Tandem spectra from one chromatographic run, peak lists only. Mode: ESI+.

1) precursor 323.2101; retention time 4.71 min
strong (>30%): 121.038 163.089
medium (5-30%): 97.035 164.093 305.197 323.207
weak (<5%): 122.042

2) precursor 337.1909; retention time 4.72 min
strong (>30%): 121.038 163.090 177.070 179.085 287.188
medium (5-30%): 107.057 137.036 145.077 149.073 259.189

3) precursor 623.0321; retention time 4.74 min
strong (>30%): 477.984 540.003 623.032
medium (5-30%): 331.943 393.962 415.964 455.983 475.990 541.006 558.015

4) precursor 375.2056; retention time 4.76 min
strong (>30%): 343.177 375.206
medium (5-30%): 325.166 344.181
weak (<5%): 359.140

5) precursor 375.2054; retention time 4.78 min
strong (>30%): 343.177 375.205
medium (5-30%): 325.166 344.181

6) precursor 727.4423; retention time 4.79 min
strong (>30%): 375.205
medium (5-30%): 343.178 376.209

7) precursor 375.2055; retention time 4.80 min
strong (>30%): 343.177 375.204
medium (5-30%): 325.166 344.181

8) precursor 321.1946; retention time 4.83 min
strong (>30%): 179.086 233.137
medium (5-30%): 109.037 121.038 135.055 163.089 192.094 234.141 251.149 303.182

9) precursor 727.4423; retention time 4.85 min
strong (>30%): 375.205
medium (5-30%): 325.166 343.178 376.209 377.220
weak (<5%): 344.181

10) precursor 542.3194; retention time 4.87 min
strong (>30%): 104.079 483.244
medium (5-30%): 146.958 337.263 484.247 542.319
weak (<5%): 86.066 485.249

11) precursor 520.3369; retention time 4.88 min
strong (>30%): 184.053
medium (5-30%): 86.066 104.079 124.973 185.057 520.336
weak (<5%): 502.324

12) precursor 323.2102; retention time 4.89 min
strong (>30%): 165.105
medium (5-30%): 83.055 95.020 95.056 109.037 121.038 167.120 193.102 259.190 305.200

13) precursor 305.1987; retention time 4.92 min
strong (>30%): 121.038 165.105
medium (5-30%): 93.040 105.042 109.037 119.059 135.055 147.057 163.090 305.198

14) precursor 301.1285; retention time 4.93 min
strong (>30%): 121.039 301.129
medium (5-30%): 131.062 135.054 143.064 145.042 145.075 163.089 257.104 299.153

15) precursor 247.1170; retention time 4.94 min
strong (>30%): 91.025 95.020 121.039 123.018 149.036
medium (5-30%): 93.040 120.030 137.035 145.042 165.032

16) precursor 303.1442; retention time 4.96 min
strong (>30%): 109.036 165.105 303.144
medium (5-30%): 91.024 95.019 121.039 135.055 163.089 191.125 251.147

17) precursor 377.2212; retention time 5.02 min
strong (>30%): 377.221
medium (5-30%): 359.208 375.210
weak (<5%): 215.037 287.186 303.143 335.181 345.189 347.210 360.209

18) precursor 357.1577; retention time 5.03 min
strong (>30%): 357.157
medium (5-30%): 175.089 181.099 203.084 221.136 222.141 329.195 342.167
weak (<5%): 244.100 277.133

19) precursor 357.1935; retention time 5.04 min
strong (>30%): 357.194
medium (5-30%): 329.199
weak (<5%): 95.019 110.078 119.057 121.039 121.074 163.089 203.086 323.227

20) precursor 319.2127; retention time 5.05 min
strong (>30%): 205.104 219.120
medium (5-30%): 121.039 135.019 137.035 161.073 163.053 179.087 220.123 319.213

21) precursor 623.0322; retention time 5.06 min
strong (>30%): 477.985 540.003 623.031
medium (5-30%): 393.962 413.971 415.965 455.981 475.991 541.008 558.015

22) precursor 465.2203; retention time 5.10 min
strong (>30%): 217.065 271.117 465.220
medium (5-30%): 272.118 299.196 463.201
weak (<5%): 163.089 218.067 233.142 247.125

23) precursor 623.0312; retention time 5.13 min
strong (>30%): 477.985 540.004 623.032
medium (5-30%): 331.943 393.963 413.970 455.984 475.989 541.005 558.014

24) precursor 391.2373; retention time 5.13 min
strong (>30%): 325.165 357.194 359.210 389.222 391.236
medium (5-30%): 326.168 327.181 342.171 358.201 360.207

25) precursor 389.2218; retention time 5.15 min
strong (>30%): 325.165 357.193 389.221
medium (5-30%): 121.038 163.090 326.169 327.181 342.168 358.198 373.227

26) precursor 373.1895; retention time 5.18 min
strong (>30%): 373.189
medium (5-30%): 303.144
weak (<5%): 83.053 95.057 107.020 119.059 132.998 193.102 281.159 289.200

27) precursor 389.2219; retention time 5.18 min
strong (>30%): 389.221
medium (5-30%): 121.038 163.089 303.184 325.166 357.193
weak (<5%): 119.057 205.140 326.166 359.209

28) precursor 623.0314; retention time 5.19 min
strong (>30%): 477.984 540.003 558.015 623.033
medium (5-30%): 331.942 393.962 413.970 415.965 455.982 475.989

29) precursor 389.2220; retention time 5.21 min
strong (>30%): 389.221
medium (5-30%): 121.039 163.088 219.120 325.165 357.193 358.191 359.209
weak (<5%): 285.169 326.169

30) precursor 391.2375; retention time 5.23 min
strong (>30%): 391.238
medium (5-30%): 121.038 327.184 359.212 363.242 364.246
weak (<5%): 163.089 221.137 360.208 389.226

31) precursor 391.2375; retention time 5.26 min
strong (>30%): 391.236
medium (5-30%): 154.989 327.183 359.210 362.200 389.217
weak (<5%): 121.038 220.157 328.189 360.217

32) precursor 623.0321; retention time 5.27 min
strong (>30%): 540.003 623.031
medium (5-30%): 331.943 393.962 413.971 415.967 455.982 475.988 477.984 558.015

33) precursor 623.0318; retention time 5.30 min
strong (>30%): 540.004 623.032
medium (5-30%): 393.963 413.967 415.965 455.982 475.988 477.985 541.005 558.015

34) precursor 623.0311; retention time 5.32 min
strong (>30%): 540.003 623.032
medium (5-30%): 331.943 393.962 413.969 455.982 475.989 477.986 541.006 558.016

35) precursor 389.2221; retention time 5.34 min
strong (>30%): 325.167 357.192 389.222
medium (5-30%): 149.018 207.022 225.025 326.174 358.199 359.205 371.215

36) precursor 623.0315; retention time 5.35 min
strong (>30%): 540.004 623.031
medium (5-30%): 393.964 413.970 415.964 455.982 475.990 477.984 541.007 558.015

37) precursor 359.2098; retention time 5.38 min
strong (>30%): 359.208
medium (5-30%): 328.216 329.218 331.212 332.218 357.193

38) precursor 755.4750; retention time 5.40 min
strong (>30%): 389.222
medium (5-30%): 357.194 390.225
weak (<5%): 391.227

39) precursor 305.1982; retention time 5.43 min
strong (>30%): 121.039 163.089
medium (5-30%): 93.042 105.043 119.059 135.055 145.078 147.056 161.073 305.198

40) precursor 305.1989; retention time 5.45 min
strong (>30%): 121.038 163.089
medium (5-30%): 91.025 109.037 119.059 135.055 145.077 177.107 189.109 305.196

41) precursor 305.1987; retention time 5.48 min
strong (>30%): 121.038 163.089
medium (5-30%): 91.025 109.039 122.042 131.061 135.055 177.106 249.134 305.198

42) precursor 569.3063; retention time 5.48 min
strong (>30%): 537.279 569.306
medium (5-30%): 217.067 343.177 375.205 376.208 538.284 539.290
weak (<5%): 303.188 567.303

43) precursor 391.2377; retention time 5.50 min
strong (>30%): 391.237
medium (5-30%): 359.210
weak (<5%): 191.087 319.177 357.192 360.221 389.222

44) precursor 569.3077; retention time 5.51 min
strong (>30%): 537.281 569.307
medium (5-30%): 217.065 231.121 343.178 344.183 375.205 376.208 538.286
weak (<5%): 215.124

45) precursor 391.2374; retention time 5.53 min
strong (>30%): 359.209 391.237
medium (5-30%): 360.212 361.221 389.222
weak (<5%): 119.060 191.088

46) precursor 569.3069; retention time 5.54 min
strong (>30%): 537.279 569.306
medium (5-30%): 343.179 344.179 375.205 538.283 539.293 567.301
weak (<5%): 233.136 249.132

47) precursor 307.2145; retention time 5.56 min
strong (>30%): 109.036 165.105
medium (5-30%): 95.020 95.057 145.076 163.089 166.108 251.148 289.203 307.214

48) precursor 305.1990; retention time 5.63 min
strong (>30%): 121.038 163.089
medium (5-30%): 122.043 135.056 147.057 177.107 249.133 305.198
weak (<5%): 109.038 189.108

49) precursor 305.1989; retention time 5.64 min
strong (>30%): 121.038
medium (5-30%): 122.042 135.056 147.057 163.089 177.107 249.132 305.199
weak (<5%): 109.037

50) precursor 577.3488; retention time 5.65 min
strong (>30%): 559.336 575.333 577.349
medium (5-30%): 327.184 328.217 345.194 557.321 560.340 561.339 575.411

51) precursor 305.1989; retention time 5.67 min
strong (>30%): 121.038
medium (5-30%): 91.025 122.042 135.055 147.057 163.089 305.199
weak (<5%): 177.107 249.130

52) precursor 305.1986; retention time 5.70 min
strong (>30%): 121.038 163.089
medium (5-30%): 122.043 135.055 147.057 249.133 305.197
weak (<5%): 93.040 189.107

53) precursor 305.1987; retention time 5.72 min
strong (>30%): 121.038 163.090
medium (5-30%): 91.025 119.059 122.042 135.055 147.057 189.109 249.132 305.197

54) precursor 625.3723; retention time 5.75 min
strong (>30%): 622.028
medium (5-30%): 540.002 623.032 625.371
weak (<5%): 343.178 477.985

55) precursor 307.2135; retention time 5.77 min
strong (>30%): 109.037 165.105 251.148 307.213
medium (5-30%): 93.040 95.056 121.038 166.109 191.123 289.204

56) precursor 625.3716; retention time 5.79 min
strong (>30%): 622.029
medium (5-30%): 540.004 623.032 625.370
weak (<5%): 477.985 558.012

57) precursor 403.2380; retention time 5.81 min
strong (>30%): 371.210 403.238
medium (5-30%): 341.199 372.215 373.225 401.261
weak (<5%): 366.367

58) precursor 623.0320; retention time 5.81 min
strong (>30%): 477.984 540.002 623.031
medium (5-30%): 375.206 393.962 413.969 455.981 475.989 541.008 558.012

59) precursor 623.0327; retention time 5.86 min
strong (>30%): 477.985 540.004 623.031
medium (5-30%): 393.963 413.972 415.964 455.982 475.991 541.004 558.015

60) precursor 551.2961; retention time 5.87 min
strong (>30%): 287.112 519.269 551.295
medium (5-30%): 145.079 215.122 288.114 520.271 549.334
weak (<5%): 217.136 289.121

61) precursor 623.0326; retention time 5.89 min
strong (>30%): 477.985 540.003 558.015 623.031
medium (5-30%): 393.963 413.968 415.968 455.982 475.989 541.007

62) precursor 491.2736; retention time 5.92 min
strong (>30%): 271.117
medium (5-30%): 243.119 272.119 491.273

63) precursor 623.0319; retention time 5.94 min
strong (>30%): 540.004 623.032
medium (5-30%): 331.942 393.964 413.969 415.966 455.983 475.989 477.984 558.014

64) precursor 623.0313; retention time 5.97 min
strong (>30%): 477.985 540.002 623.032
medium (5-30%): 393.963 413.969 415.964 455.980 475.987 541.005 558.017

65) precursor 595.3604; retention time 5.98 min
strong (>30%): 563.332 595.360
medium (5-30%): 343.177 375.209 564.335 593.339
weak (<5%): 310.299 327.321 347.223 377.215

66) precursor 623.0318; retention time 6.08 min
strong (>30%): 540.003 623.031
medium (5-30%): 331.942 393.962 415.967 455.984 475.989 477.983 541.009 558.014

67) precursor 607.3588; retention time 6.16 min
strong (>30%): 375.205
medium (5-30%): 343.177 344.183 376.209
weak (<5%): 325.161 605.332

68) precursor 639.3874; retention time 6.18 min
strong (>30%): 375.204 607.359 639.387
medium (5-30%): 325.167 343.177 344.183 376.208 575.335 576.333 608.365

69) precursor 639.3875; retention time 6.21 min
strong (>30%): 343.178 607.364 639.388
medium (5-30%): 344.181 375.204 575.332 576.334 608.365
weak (<5%): 255.122 376.210

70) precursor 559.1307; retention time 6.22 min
strong (>30%): 559.130
weak (<5%): 163.091 223.048 225.046 281.039 300.054 356.059 357.067 541.327 557.324

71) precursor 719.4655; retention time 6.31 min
strong (>30%): 599.500 621.489 622.485 719.467
medium (5-30%): 120.939 461.197 576.503 600.506 623.489 717.440

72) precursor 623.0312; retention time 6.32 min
strong (>30%): 477.984 540.003 558.015 623.029
medium (5-30%): 393.963 413.969 415.964 455.983 475.990 541.006

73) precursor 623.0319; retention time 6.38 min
strong (>30%): 477.987 540.003 623.032
medium (5-30%): 331.943 393.963 413.971 415.967 455.982 475.989 558.013

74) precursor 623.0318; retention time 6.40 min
strong (>30%): 477.985 540.003 558.013 623.032
medium (5-30%): 331.942 393.961 413.970 415.963 455.984 475.990

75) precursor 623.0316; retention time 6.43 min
strong (>30%): 477.984 540.003 623.031
medium (5-30%): 393.963 413.970 415.967 455.982 475.987 541.011 558.013

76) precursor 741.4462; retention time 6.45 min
strong (>30%): 741.445
medium (5-30%): 124.910 263.225 461.199 462.198 575.504 599.501 600.508 738.633 739.633

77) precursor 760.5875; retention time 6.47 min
strong (>30%): 184.053
medium (5-30%): 185.057 263.224 575.499 576.509 599.508 600.507 601.518 760.588
weak (<5%): 239.223

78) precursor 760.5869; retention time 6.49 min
strong (>30%): 184.053
medium (5-30%): 575.500 576.506 599.505 600.506 601.508 760.595
weak (<5%): 185.060 263.223

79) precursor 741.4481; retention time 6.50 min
strong (>30%): 461.199 741.448
medium (5-30%): 184.052 462.217 474.374 599.507 600.501 738.493 738.634 739.632

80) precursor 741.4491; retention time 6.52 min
strong (>30%): 461.201 741.447
medium (5-30%): 142.924 184.055 474.379 599.497 600.499 601.518 738.620 739.624

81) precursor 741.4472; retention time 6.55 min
strong (>30%): 461.197 741.449
medium (5-30%): 95.057 124.910 184.052 462.203 599.503 600.506 738.616 739.628

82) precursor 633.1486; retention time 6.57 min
strong (>30%): 633.151
medium (5-30%): 355.060
weak (<5%): 163.089 201.106 301.056 357.053 358.055 361.022

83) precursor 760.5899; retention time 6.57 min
strong (>30%): 184.053
medium (5-30%): 263.219 573.483 575.499 576.505 599.503 600.502 760.590
weak (<5%): 337.270

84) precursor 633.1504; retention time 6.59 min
strong (>30%): 633.150
weak (<5%): 192.973 284.991 285.997 321.162 355.065 357.054 358.059 631.395 631.468

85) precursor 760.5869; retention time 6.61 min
strong (>30%): 184.053
medium (5-30%): 185.057 263.222 575.503 576.504 599.506 600.508 601.508 760.598

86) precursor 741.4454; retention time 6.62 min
strong (>30%): 461.199 599.503 741.449
medium (5-30%): 124.910 142.928 184.052 462.205 463.206 600.501 738.626

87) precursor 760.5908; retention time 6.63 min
strong (>30%): 184.052
medium (5-30%): 185.057 263.221 337.262 573.484 575.501 576.509 599.501 600.508 760.593

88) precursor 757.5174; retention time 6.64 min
strong (>30%): 184.053 575.501 599.503
medium (5-30%): 263.222 573.482 576.512 600.506 601.511
weak (<5%): 81.038 109.073

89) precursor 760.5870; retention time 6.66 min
strong (>30%): 184.053 599.502
medium (5-30%): 575.503 576.508 600.508 601.512 760.590
weak (<5%): 263.224 573.485 577.517

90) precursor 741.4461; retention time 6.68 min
strong (>30%): 461.199 741.449
medium (5-30%): 142.922 184.054 462.205 599.504 601.520 738.621 739.431 739.629

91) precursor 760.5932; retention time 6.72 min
strong (>30%): 184.052
medium (5-30%): 185.056 573.486 575.504 576.507 599.503 600.504 760.585
weak (<5%): 263.222 601.516

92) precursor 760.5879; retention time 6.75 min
strong (>30%): 184.053 599.503
medium (5-30%): 185.054 263.220 573.494 575.501 576.504 600.508 601.512 760.582

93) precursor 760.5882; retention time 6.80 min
strong (>30%): 184.052 599.503
medium (5-30%): 185.056 263.223 575.501 576.505 600.508 601.513 760.592
weak (<5%): 109.075

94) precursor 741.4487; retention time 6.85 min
strong (>30%): 461.201 741.446
medium (5-30%): 142.922 176.042 575.502 599.500 600.501 601.510 738.507 738.628

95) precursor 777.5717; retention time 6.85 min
strong (>30%): 777.573
medium (5-30%): 184.034 184.055
weak (<5%): 111.087 346.865 599.499 723.514 774.506 775.008 775.508

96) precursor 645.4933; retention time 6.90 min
strong (>30%): 645.495
weak (<5%): 184.957 195.075 209.065 365.096 642.412 643.491

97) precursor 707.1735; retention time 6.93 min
strong (>30%): 707.170
weak (<5%): 277.202 355.056 356.061 357.058 360.019 365.093 613.480 705.460 705.513

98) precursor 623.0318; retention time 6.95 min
strong (>30%): 477.984 540.003 623.030
medium (5-30%): 331.942 393.965 413.970 415.968 455.980 475.990 558.017

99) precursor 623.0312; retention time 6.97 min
strong (>30%): 477.984 540.004 558.016 623.033
medium (5-30%): 331.941 393.963 413.969 455.980 475.988 541.006

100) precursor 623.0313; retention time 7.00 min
strong (>30%): 477.986 540.003 623.031
medium (5-30%): 351.950 393.963 413.969 415.964 455.982 475.986 558.014

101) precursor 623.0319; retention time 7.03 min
strong (>30%): 477.986 540.004 623.031
medium (5-30%): 331.944 393.962 413.967 415.966 455.987 475.987 558.016

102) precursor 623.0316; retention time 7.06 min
strong (>30%): 477.986 540.003 623.030
medium (5-30%): 393.962 413.974 415.964 455.983 475.988 541.012 558.013

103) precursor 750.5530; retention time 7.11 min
strong (>30%): 750.553

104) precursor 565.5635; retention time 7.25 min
strong (>30%): 282.266 310.299
medium (5-30%): 281.282 283.269 299.293 309.316 311.307 327.324 562.388 565.562

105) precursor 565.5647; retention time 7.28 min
strong (>30%): 282.265 283.268 299.292 310.299 327.325
medium (5-30%): 281.282 309.313 311.302 328.332 565.563

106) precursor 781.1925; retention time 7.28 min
strong (>30%): 781.192
medium (5-30%): 184.053
weak (<5%): 146.958 299.051 355.061 356.060 357.057 429.085 597.487 643.524

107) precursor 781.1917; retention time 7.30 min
strong (>30%): 781.191
medium (5-30%): 184.052 356.065 777.569
weak (<5%): 146.957 284.995 357.056 597.493 643.536 778.581

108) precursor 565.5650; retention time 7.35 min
strong (>30%): 282.266 310.298 311.304
medium (5-30%): 281.280 283.268 299.293 309.314 327.328 328.326 565.565

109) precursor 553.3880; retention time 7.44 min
strong (>30%): 313.169 550.628 551.358 551.629 553.383
medium (5-30%): 111.054 263.188 314.171 315.167 551.264

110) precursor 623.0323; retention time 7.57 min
strong (>30%): 477.987 540.002 623.029
medium (5-30%): 331.946 393.966 413.969 415.968 455.984 475.993 558.016

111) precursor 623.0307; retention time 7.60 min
strong (>30%): 477.982 540.004 623.030
medium (5-30%): 331.946 351.951 393.964 415.966 455.985 475.988 558.014

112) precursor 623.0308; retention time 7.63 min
strong (>30%): 477.987 540.005 623.033
medium (5-30%): 393.966 413.974 415.963 455.983 457.977 475.987 558.014

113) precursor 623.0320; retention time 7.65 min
strong (>30%): 477.984 540.006 623.031
medium (5-30%): 331.943 393.965 413.969 415.969 475.989 541.005 558.015

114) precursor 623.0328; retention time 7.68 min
strong (>30%): 477.985 540.004 558.016 623.031
medium (5-30%): 331.943 393.965 415.960 455.981 475.989 541.007

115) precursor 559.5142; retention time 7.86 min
strong (>30%): 559.514
medium (5-30%): 176.046 557.434
weak (<5%): 123.014 184.866 192.988 205.051 231.076 365.104

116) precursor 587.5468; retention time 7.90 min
strong (>30%): 587.548
medium (5-30%): 162.026
weak (<5%): 123.016 136.935 172.016 176.047 184.956 329.144 349.221 585.445

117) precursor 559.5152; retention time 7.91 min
strong (>30%): 559.515
medium (5-30%): 176.045 184.959 346.954 557.436
weak (<5%): 121.038 191.005 193.028

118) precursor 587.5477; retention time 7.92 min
strong (>30%): 587.548
weak (<5%): 133.995 137.033 176.044 184.958 242.921 244.923 365.100 437.187 585.265

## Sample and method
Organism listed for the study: Several mushrooms species
Acquired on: impact HD
Study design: Wild mushroom fruiting bodies collected at a regional mushroom festival were profiled by untargeted LC-MS/MS to catalogue their metabolites. Samples are many different species with no treatment groups; blanks and QC runs are included.
Setting: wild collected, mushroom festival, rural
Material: mushroom fruiting body tissue
Extract: methanol
Dataset: Mount Pisgah Mushrooms 2019 Samples
